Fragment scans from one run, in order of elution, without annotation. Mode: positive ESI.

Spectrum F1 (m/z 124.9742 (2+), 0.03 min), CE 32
50.6454 | 9
55.0182 | 11
69.0336 | 16
79.0545 | 28
80.0494 | 30
81.0701 | 15
82.0652 | 46
83.0500 | 11
83.0606 | 13
88.9319 | 17
88.9524 | 34
89.9399 | 18
92.9008 | 20
93.0130 | 13
97.0076 | 28
97.0285 | 58
97.0398 | 19
97.0645 | 18
97.0766 | 28
107.0617 | 20
107.9510 | 18
108.0451 | 30
111.0233 | 85
115.9693 | 20
124.9745 | 100
128.9870 | 21
133.9789 | 47

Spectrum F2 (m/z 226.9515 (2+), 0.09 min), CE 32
90.9770 | 10
136.9049 | 4
183.9137 | 8
192.9795 | 10
209.0279 | 4
210.9903 | 19
228.9991 | 100
230.9990 | 6
247.0117 | 7

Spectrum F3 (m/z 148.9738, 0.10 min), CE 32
55.9347 | 33
65.0390 | 10
71.9290 | 16
72.9372 | 13
73.9448 | 7
78.9971 | 11
84.9597 | 69
89.9398 | 6
90.9473 | 6
93.0121 | 12
97.0077 | 12
102.9696 | 6
105.9350 | 100
106.9920 | 36
111.0233 | 53
113.8869 | 5
117.9346 | 7
118.9422 | 6
121.0080 | 14
121.0276 | 77
121.0634 | 23
123.9457 | 34
125.0029 | 27
130.9437 | 5
139.0170 | 10

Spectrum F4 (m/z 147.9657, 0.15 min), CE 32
53.9394 | 29
69.9343 | 14
84.9592 | 44
90.9481 | 12
103.9395 | 100
106.9917 | 17
111.0230 | 22
117.0753 | 10
119.9442 | 15
120.0585 | 13
121.0285 | 15
121.9507 | 26
125.0019 | 15
129.9468 | 22
130.0292 | 35
130.0857 | 15
133.9428 | 11

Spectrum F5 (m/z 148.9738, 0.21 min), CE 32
55.9348 | 30
65.0386 | 11
71.9291 | 16
72.9370 | 13
73.9455 | 8
78.9967 | 14
84.9599 | 70
89.9400 | 7
90.9477 | 12
93.0122 | 10
93.0342 | 7
97.0072 | 11
102.9702 | 5
105.9348 | 100
106.9917 | 50
111.0236 | 70
118.9418 | 6
121.0080 | 14
121.0274 | 88
121.0634 | 24
123.9457 | 30
125.0019 | 34
133.8724 | 5
139.0173 | 13

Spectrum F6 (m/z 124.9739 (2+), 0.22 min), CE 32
55.0183 | 14
69.0333 | 27
78.9968 | 17
79.0541 | 28
80.0500 | 31
80.7489 | 12
81.0701 | 13
82.0651 | 47
83.0601 | 21
88.9326 | 17
88.9529 | 22
89.9405 | 22
92.9002 | 27
97.0080 | 24
97.0285 | 56
97.0400 | 26
97.0646 | 14
97.0766 | 20
107.0610 | 25
107.0861 | 12
108.0444 | 41
111.0235 | 90
115.9692 | 18
124.9741 | 100
128.9865 | 17
133.9790 | 38
192.7727 | 11
217.0199 | 12

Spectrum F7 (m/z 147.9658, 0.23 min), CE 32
53.9395 | 27
69.9346 | 17
84.9597 | 27
88.9524 | 12
90.9472 | 15
103.9398 | 100
111.0232 | 22
120.0572 | 16
120.0795 | 11
121.0279 | 27
121.9504 | 44
129.9482 | 16
130.0289 | 26
130.0860 | 18

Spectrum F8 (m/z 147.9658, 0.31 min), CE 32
53.9398 | 31
56.0578 | 12
69.9344 | 21
70.9424 | 14
84.9596 | 31
90.9476 | 11
91.9484 | 12
103.9397 | 100
106.9917 | 17
111.0236 | 28
120.0583 | 15
121.0282 | 15
121.9504 | 40
130.0292 | 34
130.0876 | 16

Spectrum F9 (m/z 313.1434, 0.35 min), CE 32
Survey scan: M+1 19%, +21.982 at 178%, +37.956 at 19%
91.0546 | 78
149.0242 | 44
281.0524 | 14
283.0324 | 14
299.0615 | 100

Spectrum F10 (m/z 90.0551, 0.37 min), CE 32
70.0653 | 5
71.9296 | 4
72.0808 | 100
72.9372 | 26

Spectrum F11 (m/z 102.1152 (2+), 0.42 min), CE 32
57.0576 | 22
58.0654 | 35
70.0657 | 4
71.0731 | 100
71.5747 | 8
72.0809 | 51
84.0809 | 17
84.9596 | 7
85.0887 | 44
85.5908 | 6
112.1121 | 39
129.1394 | 6

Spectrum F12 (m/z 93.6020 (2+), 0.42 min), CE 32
57.0576 | 45
58.0654 | 17
70.0654 | 7
71.0731 | 100
71.5747 | 8
72.0809 | 29
84.0809 | 18
85.0887 | 15
112.1122 | 45

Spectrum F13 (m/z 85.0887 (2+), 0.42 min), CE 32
55.0546 | 11
56.0498 | 13
57.0576 | 53
58.0659 | 7
70.0653 | 40
71.0732 | 100
71.5753 | 7
71.9518 | 14
72.0812 | 5
85.0883 | 8
112.1121 | 49

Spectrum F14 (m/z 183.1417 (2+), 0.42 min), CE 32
58.0654 | 36
61.0285 | 13
69.0337 | 24
70.0650 | 11
72.0808 | 16
84.0809 | 46
85.0284 | 13
85.0880 | 12
86.0598 | 16
97.0286 | 27
98.0964 | 66
103.0387 | 10
103.1232 | 28
105.6015 | 11
110.0600 | 12
112.1122 | 100
126.6072 | 37
127.0384 | 11
129.1388 | 66
132.6073 | 15
135.1207 | 12
147.6123 | 24
155.1540 | 13
156.6179 | 17
158.0805 | 21
172.1799 | 10
176.0922 | 25
213.2083 | 9

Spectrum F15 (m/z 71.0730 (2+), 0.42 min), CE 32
53.0024 | 3
53.0390 | 3
55.0545 | 100
56.0498 | 52
57.0577 | 75
58.0655 | 24
67.0544 | 17
68.0497 | 9
71.0740 | 16
82.0652 | 18
83.0852 | 4
84.0809 | 76
112.1121 | 32

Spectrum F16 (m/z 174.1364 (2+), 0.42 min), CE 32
58.0655 | 38
61.0288 | 9
69.0336 | 25
70.0653 | 11
72.0810 | 20
84.0809 | 42
85.0290 | 10
85.0884 | 8
86.0601 | 15
86.0962 | 10
97.0284 | 22
98.0965 | 73
103.1232 | 23
110.0603 | 8
112.1123 | 100
120.6074 | 7
126.6072 | 13
127.0396 | 12
129.1389 | 47
132.6077 | 10
135.0970 | 6
140.0709 | 7
147.6132 | 8
155.1549 | 10
156.6197 | 11
158.0809 | 20
160.0148 | 10
176.0920 | 27

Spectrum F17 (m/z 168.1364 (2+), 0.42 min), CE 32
55.9346 | 9
58.0655 | 5
71.9295 | 13
72.0815 | 3
72.9374 | 13
73.9455 | 5
84.0810 | 5
89.9399 | 15
90.9480 | 9
98.0965 | 13
103.1234 | 3
105.9349 | 100
107.9509 | 6
112.1124 | 16
117.9346 | 22
123.9454 | 15
128.0711 | 3
129.1388 | 6
130.9432 | 3
131.9508 | 10
135.9456 | 7
146.0811 | 12
149.9611 | 72

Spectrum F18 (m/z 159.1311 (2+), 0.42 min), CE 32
58.0655 | 11
72.0807 | 6
80.9451 | 26
84.0807 | 9
94.9607 | 8
96.9631 | 9
98.0965 | 27
98.9558 | 14
112.1121 | 23
112.9712 | 24
113.9431 | 5
116.9662 | 39
126.9873 | 6
128.0704 | 9
128.9659 | 5
129.1386 | 6
130.9820 | 100
131.1179 | 7
131.9533 | 10
140.9666 | 5
141.0020 | 15
144.9599 | 5
144.9977 | 68
145.9694 | 12
146.0816 | 22
154.9821 | 9
156.9973 | 26
175.0076 | 6

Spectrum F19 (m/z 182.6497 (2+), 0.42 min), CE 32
58.0653 | 36
61.0285 | 14
69.0337 | 24
70.0652 | 10
72.0808 | 22
84.0808 | 45
85.0284 | 13
86.0595 | 13
89.9396 | 12
97.0284 | 25
98.0963 | 64
103.1227 | 28
105.9350 | 58
112.0753 | 11
112.1121 | 100
117.9347 | 19
126.6071 | 34
127.0381 | 12
129.1388 | 71
131.9502 | 14
132.6071 | 13
147.6120 | 16
149.9612 | 45
155.1543 | 16
156.6166 | 19
158.0812 | 25
163.9401 | 11
176.0914 | 23

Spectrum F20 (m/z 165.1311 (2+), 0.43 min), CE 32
56.9424 | 10
58.0655 | 6
72.0808 | 4
72.9372 | 22
74.9529 | 39
81.0333 | 4
84.0810 | 10
88.9323 | 19
88.9685 | 14
89.9403 | 7
90.9479 | 59
98.0966 | 14
100.9324 | 9
102.9476 | 4
104.9635 | 46
105.9348 | 13
106.9412 | 6
108.9580 | 4
112.1122 | 23
118.9428 | 100
122.9741 | 8
129.1387 | 4
132.6075 | 5
132.9583 | 17
136.9533 | 45
146.9371 | 10
150.9680 | 15
158.0813 | 7

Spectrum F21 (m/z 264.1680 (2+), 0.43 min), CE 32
65.1664 | 14
69.0335 | 19
84.0808 | 97
85.0282 | 26
91.0396 | 19
97.0287 | 19
98.0845 | 16
98.0963 | 70
110.0719 | 23
112.1128 | 40
127.0396 | 25
127.1234 | 31
129.1388 | 47
158.0816 | 33
176.0918 | 100
186.1376 | 32
208.8838 | 21
227.2211 | 15
236.1032 | 14
236.8812 | 18
246.1559 | 36
255.1662 | 32

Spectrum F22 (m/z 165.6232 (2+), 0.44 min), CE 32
56.9423 | 12
58.0653 | 13
72.0808 | 9
72.9372 | 28
74.9528 | 37
84.0809 | 23
86.0604 | 8
88.9322 | 18
88.9682 | 15
89.9405 | 8
90.9479 | 62
97.0284 | 8
98.0966 | 27
100.9315 | 10
103.9391 | 11
104.9634 | 50
105.9349 | 16
106.9409 | 9
112.1122 | 45
118.9427 | 100
120.0808 | 22
122.9739 | 10
129.1390 | 12
132.9585 | 20
136.9533 | 45
147.9651 | 9
150.9682 | 15
158.0813 | 8

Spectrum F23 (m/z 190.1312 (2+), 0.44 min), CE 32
58.0654 | 32
68.0496 | 6
70.0650 | 11
72.0811 | 18
81.0333 | 25
84.0807 | 50
86.0962 | 11
97.0283 | 23
98.0965 | 95
103.1230 | 50
105.9349 | 7
112.1119 | 61
115.1230 | 10
126.0551 | 10
127.1236 | 9
129.1391 | 27
144.0648 | 21
144.9588 | 7
155.1544 | 24
162.9690 | 7
163.6069 | 29
172.0605 | 100
172.1199 | 9
172.1801 | 18
172.6133 | 18
174.0761 | 9
181.1248 | 8
235.1285 | 10

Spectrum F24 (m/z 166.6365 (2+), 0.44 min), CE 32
58.0654 | 36
70.0654 | 11
72.0808 | 22
84.0444 | 69
84.0807 | 47
84.9597 | 88
85.0885 | 42
86.0600 | 72
92.5936 | 11
93.6021 | 14
98.0598 | 20
98.0963 | 23
103.9398 | 18
110.0964 | 23
112.1121 | 94
115.1229 | 15
120.0815 | 32
121.0074 | 13
124.0748 | 12
129.1387 | 59
130.0499 | 27
139.0182 | 13
147.9657 | 12
148.9758 | 11
149.6101 | 100
150.1121 | 14
158.6156 | 10
187.1089 | 15

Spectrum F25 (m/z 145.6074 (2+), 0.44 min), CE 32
58.0654 | 5
72.0809 | 100
75.0917 | 8
84.0808 | 5
112.1122 | 35
129.1387 | 22

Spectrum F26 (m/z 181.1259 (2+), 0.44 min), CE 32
55.9350 | 17
58.0656 | 14
71.9296 | 17
72.0813 | 12
72.9372 | 14
81.0338 | 18
84.0805 | 27
84.9597 | 32
89.9404 | 15
90.9478 | 16
97.0291 | 10
98.0966 | 48
103.1234 | 16
105.9350 | 98
107.9506 | 12
109.0289 | 9
112.1125 | 30
117.9355 | 17
118.9434 | 11
123.9459 | 31
135.9459 | 13
149.0242 | 10
149.9611 | 100
155.1562 | 9
163.9409 | 31
167.9716 | 30
172.0604 | 34
190.0707 | 36

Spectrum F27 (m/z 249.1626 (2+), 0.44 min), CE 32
60.0446 | 37
67.0546 | 7
73.0285 | 5
84.0809 | 75
85.0651 | 7
85.0838 | 4
106.0500 | 13
110.0715 | 100
111.0744 | 4
129.1024 | 71
166.0982 | 16
174.9008 | 5
193.1080 | 5
195.0860 | 8
198.1248 | 5
211.1191 | 5
216.1359 | 11
221.1038 | 4
237.1283 | 5
238.1279 | 5
239.1139 | 14
242.8024 | 9
243.1327 | 8
291.1663 | 5
320.1845 | 9
320.6808 | 4
329.1862 | 11
378.1983 | 6

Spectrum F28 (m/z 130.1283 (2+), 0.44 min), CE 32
58.0654 | 8
59.0684 | 3
72.0809 | 11
73.0844 | 8
84.0444 | 18
84.0808 | 19
84.9597 | 17
85.0841 | 12
98.0963 | 3
112.1120 | 11
113.1156 | 100

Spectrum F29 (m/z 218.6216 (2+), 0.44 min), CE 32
58.0655 | 14
72.0806 | 36
78.3910 | 10
84.0443 | 17
84.0809 | 89
90.9489 | 11
101.5583 | 12
110.0718 | 68
112.1121 | 64
119.4350 | 12
129.1025 | 23
129.1381 | 64
130.0855 | 12
144.1018 | 94
156.0773 | 28
158.0807 | 13
172.1304 | 12
176.0923 | 35
183.9111 | 100
184.9161 | 12
187.9761 | 16
189.9910 | 20
199.9443 | 21
201.9240 | 33
206.9794 | 22
207.0751 | 11

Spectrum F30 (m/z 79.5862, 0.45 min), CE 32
53.0390 | 4
55.0545 | 16
56.0498 | 14
57.0576 | 100
57.5594 | 6
58.0654 | 26
70.0652 | 32
71.0735 | 9
72.0809 | 20

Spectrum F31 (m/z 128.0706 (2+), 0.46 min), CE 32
58.0654 | 7
72.0808 | 18
82.0652 | 6
84.0808 | 18
112.1121 | 100
128.0708 | 6

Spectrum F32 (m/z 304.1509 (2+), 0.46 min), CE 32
84.0445 | 10
84.0808 | 45
102.0552 | 14
110.0714 | 100
111.0739 | 5
122.0708 | 5
129.1025 | 35
130.0499 | 7
148.0604 | 14
152.5800 | 10
155.0928 | 4
167.0932 | 14
177.0767 | 4
178.0607 | 8
195.0876 | 38
230.6245 | 38
231.1232 | 12
239.6303 | 13
258.1442 | 5
266.1608 | 6
276.1566 | 9
286.1406 | 4
295.1439 | 9
295.6419 | 6
304.1515 | 76
314.1360 | 26
323.1810 | 5
332.1461 | 5

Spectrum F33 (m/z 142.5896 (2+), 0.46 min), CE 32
67.0544 | 6
83.0423 | 19
83.0595 | 3
84.0808 | 34
85.0651 | 4
98.9594 | 4
110.0714 | 100
111.0741 | 11
130.0865 | 7
155.0928 | 6
156.0764 | 7

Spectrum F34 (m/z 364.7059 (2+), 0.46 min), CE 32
58.0653 | 3
72.0809 | 3
74.0600 | 4
84.0444 | 4
84.0808 | 67
98.0962 | 6
110.0720 | 8
112.1122 | 64
127.1231 | 25
129.1034 | 39
129.1386 | 100
153.1385 | 12
156.0770 | 12
201.1241 | 8
203.2229 | 10
227.2228 | 42
230.1493 | 4
239.2232 | 20
257.2337 | 6
273.1830 | 4
291.1933 | 11
293.2350 | 10
311.2425 | 7
329.2548 | 38
347.2648 | 14
355.7051 | 3
364.7071 | 26
499.2607 | 8

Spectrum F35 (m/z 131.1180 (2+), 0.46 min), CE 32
84.9277 | 6
84.9597 | 100
86.0967 | 5
86.9428 | 10
102.9376 | 11
102.9702 | 9
114.1191 | 5
131.1184 | 10

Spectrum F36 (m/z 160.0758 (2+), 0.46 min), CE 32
56.9650 | 5
58.0653 | 4
70.0288 | 9
72.0808 | 9
84.0809 | 4
84.9439 | 13
84.9596 | 37
96.9626 | 6
97.9663 | 5
98.0958 | 4
98.9595 | 100
100.9388 | 8
112.1122 | 11
115.0074 | 3
118.0649 | 3
128.9339 | 9
129.1388 | 9
133.0172 | 8
133.0354 | 3
142.9493 | 14
146.9449 | 4
160.0767 | 13

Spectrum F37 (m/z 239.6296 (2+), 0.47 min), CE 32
58.0652 | 4
72.0804 | 5
84.0810 | 35
84.9597 | 100
86.0965 | 3
88.9526 | 7
98.0964 | 18
102.9704 | 9
103.1233 | 8
110.0718 | 17
112.1120 | 6
127.1233 | 4
129.1025 | 6
129.1389 | 8
130.0865 | 3
192.9485 | 3
194.8930 | 5
195.0859 | 5
202.9362 | 4
212.9044 | 27
220.9440 | 24
221.9377 | 6
225.0456 | 4
230.9153 | 7
238.0908 | 3
256.1008 | 6
257.1223 | 7

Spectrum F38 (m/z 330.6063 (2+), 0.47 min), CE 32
84.0805 | 6
84.9597 | 17
112.1125 | 4
129.1381 | 6
130.1419 | 4
170.9451 | 4
186.9215 | 5
188.9562 | 5
198.9400 | 20
214.9162 | 8
216.9507 | 100
232.9283 | 16
233.9307 | 3
234.9614 | 38
250.9375 | 3
257.9193 | 3
258.9156 | 10
283.8951 | 4
284.8888 | 8
301.9019 | 4
302.9026 | 11
348.9358 | 6

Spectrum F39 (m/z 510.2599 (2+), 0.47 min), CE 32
110.0720 | 55
111.2510 | 26
199.8036 | 29
256.9359 | 42
265.1353 | 63
510.2567 | 100

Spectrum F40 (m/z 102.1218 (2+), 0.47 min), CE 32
57.0576 | 25
58.0654 | 37
71.0730 | 100
71.5746 | 8
72.0808 | 48
84.0809 | 20
84.9597 | 18
85.0886 | 46
85.5901 | 3
112.1121 | 39
129.1387 | 5

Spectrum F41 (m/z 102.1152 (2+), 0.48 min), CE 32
57.0576 | 24
58.0654 | 37
70.0659 | 3
71.0731 | 100
71.5748 | 7
71.9522 | 4
72.0809 | 51
84.0810 | 21
84.9598 | 35
85.0888 | 44
85.5904 | 4
112.1122 | 42
129.1388 | 5

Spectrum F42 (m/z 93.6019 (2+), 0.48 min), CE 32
57.0576 | 45
58.0654 | 18
70.0653 | 10
71.0731 | 100
71.5747 | 7
72.0808 | 29
84.0808 | 19
85.0887 | 13
112.1121 | 43
113.1152 | 3

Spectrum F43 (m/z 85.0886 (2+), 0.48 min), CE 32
55.0545 | 11
56.0497 | 13
56.9651 | 19
57.0576 | 68
57.5589 | 5
58.0656 | 6
70.0652 | 40
71.0731 | 100
71.5748 | 7
71.9519 | 74
72.0809 | 6
85.0881 | 4
112.1121 | 45

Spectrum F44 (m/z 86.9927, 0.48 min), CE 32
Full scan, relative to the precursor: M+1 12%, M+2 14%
68.9823 | 100
86.9928 | 30

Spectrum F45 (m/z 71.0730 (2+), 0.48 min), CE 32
53.0393 | 4
55.0546 | 100
56.0497 | 60
57.0576 | 74
58.0654 | 24
59.1656 | 3
67.0544 | 14
68.0496 | 10
71.0741 | 24
82.0652 | 16
84.0808 | 89
112.1118 | 34

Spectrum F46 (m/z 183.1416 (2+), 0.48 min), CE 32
58.0655 | 42
61.0286 | 13
69.0334 | 24
72.0806 | 20
84.0810 | 44
85.0287 | 10
85.0880 | 13
86.0600 | 15
97.0281 | 26
98.0840 | 9
98.0965 | 66
103.0392 | 13
103.1226 | 28
105.6012 | 13
110.0968 | 9
112.0752 | 9
112.1122 | 100
114.1148 | 11
126.6070 | 29
127.0387 | 11
129.1389 | 62
147.6125 | 18
155.1531 | 13
156.6173 | 20
158.0813 | 23
164.9700 | 11
176.0914 | 20
203.2234 | 11

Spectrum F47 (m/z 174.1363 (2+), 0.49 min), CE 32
58.0653 | 33
69.0335 | 17
70.0652 | 14
72.0810 | 25
84.0808 | 55
84.9443 | 22
84.9596 | 27
85.0280 | 12
86.0598 | 17
86.0963 | 12
97.0283 | 19
98.0834 | 9
98.0965 | 66
98.9597 | 48
100.9386 | 14
103.1229 | 22
112.1122 | 100
120.6080 | 9
126.6075 | 12
127.0387 | 11
128.9341 | 34
129.1390 | 52
132.6071 | 18
142.9506 | 20
147.6126 | 10
155.1545 | 10
158.0823 | 20
176.0935 | 32

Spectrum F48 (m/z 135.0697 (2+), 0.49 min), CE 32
70.9797 | 50
71.4213 | 5
84.0809 | 14
84.9597 | 100
86.7516 | 6
88.9526 | 19
88.9903 | 39
98.0959 | 11
107.0010 | 9
116.9852 | 21
165.8445 | 5
226.0898 | 6
265.0180 | 6

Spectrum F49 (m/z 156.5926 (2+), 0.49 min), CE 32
60.0560 | 9
70.0653 | 53
72.0812 | 5
82.0530 | 4
83.0604 | 6
84.0807 | 4
84.9441 | 9
84.9596 | 13
88.9526 | 5
92.9499 | 4
95.0609 | 8
100.9385 | 7
104.0658 | 17
110.0714 | 100
111.0779 | 18
111.0924 | 5
112.0877 | 13
112.1120 | 6
116.0708 | 4
127.0694 | 18
128.9343 | 6
129.0871 | 32
133.5898 | 32
134.0919 | 4
139.0749 | 4
147.0978 | 7
156.5928 | 4
175.1199 | 11

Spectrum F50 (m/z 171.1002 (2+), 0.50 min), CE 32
84.0809 | 100
84.9599 | 8
85.0843 | 4
88.9526 | 14
89.0713 | 4
110.0715 | 36
122.0712 | 5
126.9700 | 3
139.5841 | 5
143.0196 | 4
150.0669 | 4
156.0770 | 34
162.5872 | 7
167.0928 | 15
178.0609 | 6
195.0876 | 20
213.0984 | 33

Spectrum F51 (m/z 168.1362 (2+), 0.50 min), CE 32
55.9347 | 10
58.0654 | 37
69.0337 | 10
70.0653 | 10
71.9294 | 11
72.0809 | 15
84.0810 | 41
84.9598 | 85
85.9633 | 36
86.0605 | 11
86.0963 | 10
89.9398 | 12
98.0965 | 75
103.1233 | 25
105.9349 | 100
112.1121 | 69
117.9347 | 21
123.9447 | 20
124.9713 | 13
128.0704 | 21
129.1387 | 22
141.6127 | 13
146.0814 | 71
149.9606 | 73
150.0548 | 11
150.5464 | 20
150.6171 | 13
155.1541 | 10

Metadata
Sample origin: Homo sapiens
Instrument: Thermo Q Exactive HF-X Orbitrap
Birth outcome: Not-live birth
Clinical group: normal semen quality
Material: seminal plasma
Sample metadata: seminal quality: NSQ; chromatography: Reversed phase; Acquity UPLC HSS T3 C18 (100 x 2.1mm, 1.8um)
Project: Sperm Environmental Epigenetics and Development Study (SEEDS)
